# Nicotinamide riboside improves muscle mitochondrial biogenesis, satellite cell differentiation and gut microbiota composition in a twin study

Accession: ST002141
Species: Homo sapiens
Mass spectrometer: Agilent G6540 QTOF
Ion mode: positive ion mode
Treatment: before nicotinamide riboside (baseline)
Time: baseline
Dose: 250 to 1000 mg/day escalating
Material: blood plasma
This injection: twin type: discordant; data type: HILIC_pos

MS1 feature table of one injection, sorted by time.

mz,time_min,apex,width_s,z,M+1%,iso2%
213.196,0.84,6.5e2,12,-,-,-
180.138,0.84,5.5e2,3,-,-,-
601.472,0.84,5.2e2,13,-,-,-
218.079,0.84,4.1e2,4,-,-,-
288.290,0.85,2.0e3,11,-,-,-
249.134,0.85,1.9e3,2,-,-,-
470.382,0.85,8.1e2,8,-,-,-
615.487,0.85,6.7e2,45,-,-,-
462.320,0.85,4.7e2,12,-,-,-
105.954,0.86,1.5e3,13,-,-,-
405.108,0.86,8.1e2,4,-,-,-
182.152,0.86,7.1e2,4,-,-,-
99.044,0.86,5.5e2,4,-,-,-
171.149,0.86,5.2e2,9,-,-,-
224.128,0.86,4.8e2,11,-,-,-
244.191,0.87,1.8e3,17,-,-,-
226.159,0.87,1.7e3,37,-,-,-
138.091,0.87,1.5e3,3,-,-,-
227.172,0.87,1.2e3,14,-,-,-
466.355,0.87,1.1e3,4,-,-,-
458.349,0.87,8.2e2,3,-,-,-
720.343,0.87,6.8e2,3,-,-,-
1358.826,0.87,6.2e2,3,1,74,72
212.174,0.87,5.9e2,5,-,-,-
199.180,0.87,5.4e2,7,-,-,-
337.326,0.87,4.7e2,4,-,-,-
444.367,0.88,1.6e3,4,-,-,-
537.535,0.88,1.2e3,20,-,-,-
102.092,0.88,1.2e3,2,-,-,-
425.366,0.88,1.0e3,14,-,-,-
440.384,0.88,7.0e2,12,-,-,-
239.081,0.88,6.5e2,4,-,-,-
172.169,0.88,5.7e2,4,-,-,-
170.122,0.88,4.7e2,8,-,-,-
197.129,0.88,4.4e2,5,-,-,-
366.372,0.88,4.3e2,15,-,-,-
358.260,0.89,2.1e3,6,1,32,-
356.243,0.89,1.2e3,4,-,-,-
287.234,0.89,9.5e2,4,-,-,-
445.371,0.89,8.7e2,3,-,-,-
391.285,0.89,8.6e2,8,-,-,-
464.338,0.89,7.3e2,4,-,-,-
600.258,0.89,6.9e2,4,-,-,-
440.340,0.90,1.5e3,4,-,-,-
336.216,0.90,1.4e3,2,-,-,-
299.141,0.90,1.3e3,6,-,-,-
444.312,0.90,1.1e3,2,-,-,-
282.279,0.90,9.1e2,27,-,-,-
181.134,0.90,8.7e2,18,-,-,-
533.443,0.90,7.2e2,9,-,-,-
145.985,0.90,7.0e2,17,-,-,-
435.180,0.90,4.4e2,4,-,-,-
470.288,0.91,1.5e3,3,-,-,-
833.651,0.91,1.3e3,5,-,-,-
738.355,0.91,1.2e3,5,-,-,-
456.334,0.91,1.2e3,2,-,-,-
749.521,0.91,9.7e2,2,-,-,-
337.143,0.91,8.6e2,16,-,-,-
825.683,0.91,7.7e2,5,-,-,-
849.623,0.91,6.0e2,5,-,-,-
802.685,0.91,5.5e2,6,-,-,-
147.983,0.91,5.1e2,8,-,-,-
924.014,0.91,4.6e2,7,-,-,-
831.632,0.91,4.4e2,7,-,-,-
136.050,0.91,4.4e2,6,-,-,-
453.343,0.92,1.8e3,4,-,-,-
803.605,0.92,1.5e3,4,1,56,-
129.102,0.92,1.5e3,3,-,-,-
336.323,0.92,1.5e3,7,-,-,-
486.261,0.92,1.1e3,3,-,-,-
364.142,0.92,9.5e2,9,-,-,-
835.660,0.92,8.7e2,4,-,-,-
157.137,0.92,8.1e2,12,-,-,-
321.217,0.92,7.5e2,4,-,-,-
361.142,0.92,7.4e2,4,-,-,-
565.567,0.92,7.4e2,16,1,49,-
213.124,0.92,6.8e2,4,-,-,-
257.222,0.92,6.5e2,18,-,-,-
262.252,0.92,6.2e2,12,-,-,-
756.362,0.92,4.8e2,2,-,-,-
208.169,0.92,4.5e2,11,-,-,-
290.106,0.92,4.0e2,7,-,-,-
301.119,0.93,1.5e3,15,-,-,-
172.098,0.93,8.2e2,4,-,-,-
216.195,0.93,5.9e2,7,-,-,-
280.239,0.93,5.4e2,2,-,-,-
182.985,0.93,5.2e2,6,-,-,-
290.280,0.93,4.8e2,4,-,-,-
364.306,0.93,4.7e2,4,-,-,-
680.515,0.93,3.9e2,4,-,-,-
771.635,0.94,2.1e3,6,1,57,-
466.248,0.94,1.8e3,4,2,51,-
773.650,0.94,1.3e3,6,-,-,-
229.144,0.94,1.3e3,3,-,-,-
827.694,0.94,1.1e3,6,1,70,-
312.155,0.94,9.3e2,12,-,-,-
707.592,0.94,8.5e2,10,-,-,-
111.092,0.94,6.7e2,16,-,-,-
237.233,0.94,5.7e2,18,-,-,-
429.342,0.94,4.6e2,18,-,-,-
826.684,0.94,4.2e2,5,-,-,-
781.620,0.95,2.3e3,6,-,-,-
801.677,0.95,1.5e3,5,-,-,-
779.603,0.95,1.2e3,6,-,-,-
122.054,0.95,9.8e2,16,-,-,-
490.229,0.95,8.6e2,5,-,-,-
242.222,0.95,7.9e2,11,-,-,-
122.081,0.95,7.6e2,11,-,-,-
665.244,0.95,6.4e2,15,-,-,-
251.185,0.95,5.5e2,7,-,-,-
585.475,0.95,4.6e2,12,-,-,-
308.295,0.97,2.2e3,20,1,31,-
451.165,0.97,1.3e3,6,-,-,-
203.063,0.97,7.8e2,10,-,-,-
193.142,0.97,5.9e2,18,-,-,-
346.131,0.97,5.5e2,9,-,-,-
381.338,0.97,4.8e2,7,-,-,-
155.117,0.97,4.7e2,13,-,-,-
74.096,0.97,4.2e2,6,-,-,-
243.135,0.98,9.3e2,17,-,-,-
769.600,0.98,8.8e2,4,-,-,-
410.344,0.98,4.5e2,7,-,-,-
400.307,0.98,4.1e2,3,-,-,-
751.571,0.99,1.9e3,4,1,41,-
745.620,0.99,1.9e3,6,1,63,20
330.229,0.99,1.8e3,2,-,-,-
312.326,0.99,1.1e3,20,-,-,-
351.330,0.99,7.9e2,6,-,-,-
166.122,0.99,5.3e2,8,-,-,-
797.589,0.99,5.0e2,4,-,-,-
796.526,0.99,4.6e2,7,-,-,-
116.070,1.00,1.8e3,4,-,-,-
753.588,1.00,1.5e3,5,1,61,-
678.563,1.00,8.8e2,6,-,-,-
285.299,1.00,8.5e2,18,-,-,-
568.295,1.00,7.6e2,15,-,-,-
381.342,1.00,6.4e2,27,-,-,-
569.301,1.00,5.3e2,5,-,-,-
131.162,1.00,5.1e2,22,-,-,-
713.556,1.00,5.1e2,6,-,-,-
818.472,1.00,3.9e2,3,-,-,-
432.311,1.01,2.1e3,3,-,-,-
743.604,1.01,1.8e3,4,-,-,-
410.291,1.01,1.4e3,3,1,22,-
143.118,1.01,1.2e3,5,-,-,-
331.236,1.01,1.1e3,4,-,-,-
414.308,1.01,9.7e2,3,-,-,-
767.550,1.01,7.9e2,6,-,-,-
378.325,1.01,7.8e2,17,-,-,-
538.538,1.01,6.8e2,15,-,-,-
454.377,1.01,4.9e2,6,-,-,-
440.385,1.01,4.7e2,3,-,-,-
168.135,1.01,4.2e2,5,-,-,-
100.112,1.02,9.0e2,3,-,-,-
173.165,1.02,8.1e2,3,-,-,-
830.439,1.02,5.5e2,3,1,73,-
649.526,1.02,4.2e2,2,-,-,-
741.530,1.03,1.9e3,7,1,58,-
723.541,1.03,1.4e3,8,1,45,-
308.185,1.03,1.4e3,4,-,-,-
1432.157,1.03,1.0e3,3,1,91,56
316.321,1.03,6.4e2,19,-,-,-
802.491,1.03,6.1e2,5,-,-,-
590.455,1.03,5.6e2,5,-,-,-
1461.138,1.03,5.6e2,4,-,-,-
740.519,1.04,9.4e2,7,-,-,-
792.461,1.04,8.7e2,5,1,58,47
1430.142,1.04,5.1e2,4,1,131,-
274.202,1.05,2.2e3,3,1,24,-
384.275,1.05,2.1e3,4,1,37,-
1402.110,1.05,1.1e3,4,1,70,-
779.538,1.05,9.4e2,3,-,-,-
219.990,1.05,8.4e2,3,-,-,-
426.357,1.05,6.7e2,4,-,-,-
800.474,1.05,6.6e2,4,1,48,-
64.016,1.05,6.5e2,7,-,-,-
227.129,1.05,6.4e2,6,-,-,-
803.660,1.05,4.9e2,7,-,-,-
1392.124,1.05,4.8e2,3,1,100,53
699.543,1.06,2.1e3,6,1,48,-
739.517,1.06,1.1e3,6,-,-,-
394.208,1.06,9.0e2,4,-,-,-
730.029,1.06,8.2e2,3,-,-,-
102.066,1.06,4.7e2,2,-,-,-
829.682,1.06,4.7e2,9,1,71,-
290.285,1.06,4.3e2,3,-,-,-
513.816,1.06,4.1e2,6,-,-,-
1390.110,1.06,3.9e2,4,-,-,-
614.483,1.07,1.6e3,155,-,-,-
1379.116,1.07,9.6e2,4,-,-,-
360.229,1.07,7.1e2,4,-,-,-
273.216,1.07,4.9e2,5,-,-,-
826.424,1.07,4.9e2,5,-,-,-
573.845,1.07,3.9e2,4,-,-,-
283.180,1.07,3.8e2,4,-,-,-
356.191,1.08,1.4e3,2,-,-,-
1376.098,1.08,8.7e2,3,1,102,-
601.468,1.08,4.4e2,9,-,-,-
248.169,1.09,1.3e3,3,-,-,-
707.490,1.09,1.1e3,13,-,-,-
697.526,1.09,1.1e3,6,1,52,-
125.000,1.09,1.0e3,4,-,-,-
382.259,1.09,7.9e2,2,-,-,-
753.523,1.09,5.7e2,3,-,-,-
672.521,1.09,5.2e2,15,-,-,-
214.183,1.09,4.3e2,7,-,-,-
711.540,1.09,4.3e2,3,-,-,-
757.557,1.09,4.2e2,9,-,-,-
370.249,1.10,1.1e3,4,-,-,-
713.498,1.10,9.9e2,5,1,39,-
562.422,1.10,8.1e2,4,-,-,-
566.426,1.10,7.5e2,4,-,-,-
171.149,1.10,5.7e2,4,-,-,-
494.293,1.10,4.7e2,4,-,-,-
311.314,1.11,1.2e3,37,-,-,-
800.409,1.11,5.8e2,4,-,-,-
378.330,1.11,5.3e2,7,-,-,-
746.575,1.11,4.5e2,4,-,-,-
377.186,1.12,9.2e2,4,-,-,-
143.121,1.12,8.1e2,6,-,-,-
199.128,1.12,8.0e2,17,-,-,-
210.161,1.12,7.2e2,6,-,-,-
659.512,1.12,6.7e2,7,-,-,-
141.102,1.12,6.0e2,10,-,-,-
481.364,1.12,5.5e2,4,-,-,-
695.508,1.12,5.1e2,4,-,-,-
330.228,1.13,1.4e3,4,-,-,-
541.449,1.13,7.2e2,76,-,-,-
565.565,1.13,6.7e2,15,-,-,-
378.324,1.13,5.7e2,8,-,-,-
534.391,1.13,5.6e2,4,-,-,-
300.200,1.13,5.4e2,7,-,-,-
836.612,1.13,4.4e2,7,-,-,-
164.104,1.14,8.7e2,4,-,-,-
272.186,1.15,2.2e3,4,-,-,-
588.365,1.15,1.5e3,2,-,-,-
109.075,1.15,7.8e2,10,-,-,-
271.203,1.15,6.9e2,7,-,-,-
584.263,1.15,4.4e2,11,-,-,-
285.188,1.16,8.1e2,4,-,-,-
344.228,1.16,5.6e2,7,-,-,-
123.098,1.16,4.3e2,10,-,-,-
581.568,1.16,3.9e2,5,-,-,-
251.151,1.16,3.9e2,5,-,-,-
151.096,1.17,1.9e3,17,-,-,-
297.255,1.17,1.1e3,4,-,-,-
229.199,1.17,7.2e2,14,-,-,-
634.488,1.17,5.6e2,4,-,-,-
484.386,1.17,4.4e2,7,-,-,-
100.075,1.18,2.0e3,2,-,-,-
572.370,1.18,1.5e3,4,-,-,-
297.251,1.18,9.6e2,4,-,-,-
608.464,1.18,9.2e2,4,-,-,-
398.373,1.18,9.1e2,13,-,-,-
325.202,1.18,4.7e2,10,-,-,-
302.197,1.19,2.4e3,2,-,-,-
538.387,1.19,1.3e3,4,1,49,-
346.258,1.19,1.1e3,4,-,-,-
116.107,1.19,7.5e2,5,-,-,-
440.380,1.19,7.3e2,10,-,-,-
590.322,1.19,5.5e2,4,-,-,-
157.169,1.19,5.2e2,16,-,-,-
364.308,1.19,5.1e2,7,-,-,-
58.064,1.19,5.1e2,4,-,-,-
174.150,1.19,5.0e2,5,-,-,-
440.354,1.19,5.0e2,9,-,-,-
229.197,1.19,4.9e2,7,-,-,-
358.089,1.19,4.8e2,3,-,-,-
100.112,1.19,4.6e2,7,-,-,-
319.284,1.19,4.5e2,29,-,-,-
667.259,1.19,4.5e2,4,-,-,-
213.117,1.19,4.0e2,4,-,-,-
676.286,1.20,2.4e3,4,1,41,-
619.481,1.20,2.1e3,4,-,-,-
606.448,1.20,1.2e3,4,-,-,-
328.211,1.20,5.6e2,8,-,-,-
312.157,1.20,5.5e2,12,-,-,-
195.150,1.20,5.4e2,10,-,-,-
617.469,1.20,4.8e2,4,-,-,-
144.138,1.20,4.6e2,8,-,-,-
309.297,1.20,4.6e2,15,-,-,-
279.161,1.20,4.3e2,11,-,-,-
536.371,1.21,1.4e3,4,-,-,-
566.323,1.21,1.1e3,4,1,51,-
396.354,1.21,4.5e2,9,-,-,-
1029.723,1.21,4.2e2,3,-,-,-
613.258,1.22,1.1e3,3,1,41,40
143.117,1.22,9.3e2,9,-,-,-
145.986,1.22,8.9e2,4,-,-,-
623.287,1.22,8.6e2,4,-,-,-
156.112,1.22,8.4e2,9,-,-,-
402.285,1.22,8.1e2,4,-,-,-
122.081,1.22,6.6e2,8,-,-,-
580.434,1.23,1.1e3,3,-,-,-
732.345,1.23,8.4e2,4,-,-,-
391.283,1.23,8.2e2,17,-,-,-
618.483,1.23,7.8e2,4,-,-,-
1023.677,1.23,7.7e2,2,-,-,-
142.097,1.23,5.9e2,4,-,-,-
602.348,1.23,5.8e2,4,-,-,-
256.174,1.23,4.5e2,6,-,-,-
757.621,1.23,4.3e2,7,-,-,-
484.411,1.23,4.1e2,4,-,-,-
114.055,1.24,1.2e3,16,-,-,-
621.274,1.24,7.1e2,4,-,-,-
168.124,1.24,6.7e2,8,-,-,-
585.374,1.24,5.7e2,8,-,-,-
195.185,1.24,5.6e2,7,-,-,-
347.315,1.24,5.3e2,8,-,-,-
181.170,1.24,4.7e2,8,-,-,-
168.102,1.24,4.7e2,2,-,-,-
243.207,1.24,4.4e2,15,-,-,-
147.983,1.24,4.0e2,8,-,-,-
169.133,1.24,3.9e2,3,-,-,-
244.263,1.24,3.9e2,4,-,-,-
560.310,1.25,1.7e3,4,1,34,-
504.345,1.25,1.2e3,4,1,30,-
276.196,1.25,1.1e3,13,-,-,-
337.315,1.25,5.7e2,4,-,-,-
600.399,1.25,4.5e2,2,-,-,-
601.472,1.25,4.4e2,17,-,-,-
600.334,1.25,4.2e2,3,-,-,-
578.417,1.26,1.5e3,4,1,38,-
719.568,1.26,1.3e3,7,1,47,-
227.172,1.26,1.3e3,4,-,-,-
502.327,1.26,1.2e3,6,-,-,-
336.320,1.26,1.0e3,8,-,-,-
428.337,1.26,1.0e3,12,-,-,-
391.342,1.26,6.9e2,15,-,-,-
242.222,1.26,6.9e2,13,-,-,-
515.415,1.26,6.6e2,7,-,-,-
1032.703,1.26,5.9e2,2,-,-,-
181.133,1.26,5.2e2,12,-,-,-
170.130,1.26,4.1e2,4,-,-,-
105.954,1.27,1.5e3,15,-,-,-
999.675,1.27,1.4e3,4,1,51,-
609.227,1.27,7.7e2,2,-,-,-
285.297,1.27,7.1e2,18,-,-,-
178.159,1.27,4.7e2,7,-,-,-
558.295,1.28,1.9e3,4,1,30,-
717.555,1.28,1.5e3,7,1,55,-
1029.686,1.28,1.4e3,3,-,-,-
226.178,1.28,9.9e2,13,-,-,-
574.384,1.28,8.7e2,5,1,46,-
619.258,1.28,7.8e2,2,-,-,-
199.132,1.28,5.6e2,5,-,-,-
243.134,1.28,5.4e2,11,-,-,-
122.053,1.28,5.3e2,16,-,-,-
259.173,1.28,5.1e2,7,-,-,-
145.076,1.28,4.8e2,6,-,-,-
538.538,1.28,4.3e2,14,-,-,-
238.187,1.28,4.0e2,5,-,-,-
590.450,1.29,1.8e3,4,-,-,-
566.453,1.29,1.7e3,4,1,39,-
466.329,1.29,1.5e3,4,-,-,-
975.675,1.29,1.4e3,3,1,50,-
598.385,1.29,1.2e3,4,-,-,-
150.127,1.29,5.3e2,12,-,-,-
586.230,1.29,5.2e2,3,-,-,-
576.400,1.29,5.1e2,4,-,-,-
1279.915,1.29,4.2e2,3,-,-,-
128.082,1.30,1.6e3,3,-,-,-
1038.654,1.30,7.6e2,3,-,-,-
574.316,1.30,6.8e2,4,-,-,-
585.475,1.30,5.8e2,27,-,-,-
1253.892,1.30,5.7e2,3,-,-,-
1080.564,1.30,5.2e2,2,-,-,-
206.190,1.30,3.9e2,5,-,-,-
595.257,1.31,1.2e3,4,1,59,-
153.138,1.31,4.4e2,8,-,-,-
364.142,1.31,3.8e2,13,-,-,-
1135.672,1.32,2.1e3,3,-,-,-
590.323,1.32,2.0e3,3,-,-,-
585.229,1.32,1.2e3,4,-,-,-
606.297,1.32,8.9e2,3,-,-,-
1117.715,1.32,7.9e2,3,-,-,-
1085.662,1.32,7.4e2,7,1,48,-
234.222,1.32,5.1e2,11,-,-,-
242.223,1.32,4.7e2,13,-,-,-
754.347,1.32,4.1e2,5,-,-,-
167.093,1.33,2.2e3,2,-,-,-
258.171,1.33,1.8e3,7,-,-,-
1061.655,1.33,1.4e3,3,-,-,-
1037.656,1.33,1.3e3,6,-,-,-
272.187,1.33,9.7e2,2,-,-,-
590.384,1.33,8.6e2,5,-,-,-
582.295,1.33,8.2e2,2,-,-,-
516.307,1.33,3.9e2,2,-,-,-
453.347,1.33,3.9e2,13,-,-,-
623.288,1.34,1.0e3,2,-,-,-
266.222,1.34,9.7e2,4,-,-,-
776.510,1.34,7.4e2,5,-,-,-
562.422,1.34,7.2e2,4,-,-,-
365.345,1.34,5.7e2,18,-,-,-
1061.751,1.34,5.2e2,2,-,-,-
172.120,1.35,1.9e3,4,-,-,-
562.327,1.35,1.8e3,6,-,-,-
217.015,1.35,1.3e3,6,-,-,-
1059.740,1.35,6.1e2,4,-,-,-
136.049,1.36,1.3e3,4,-,-,-
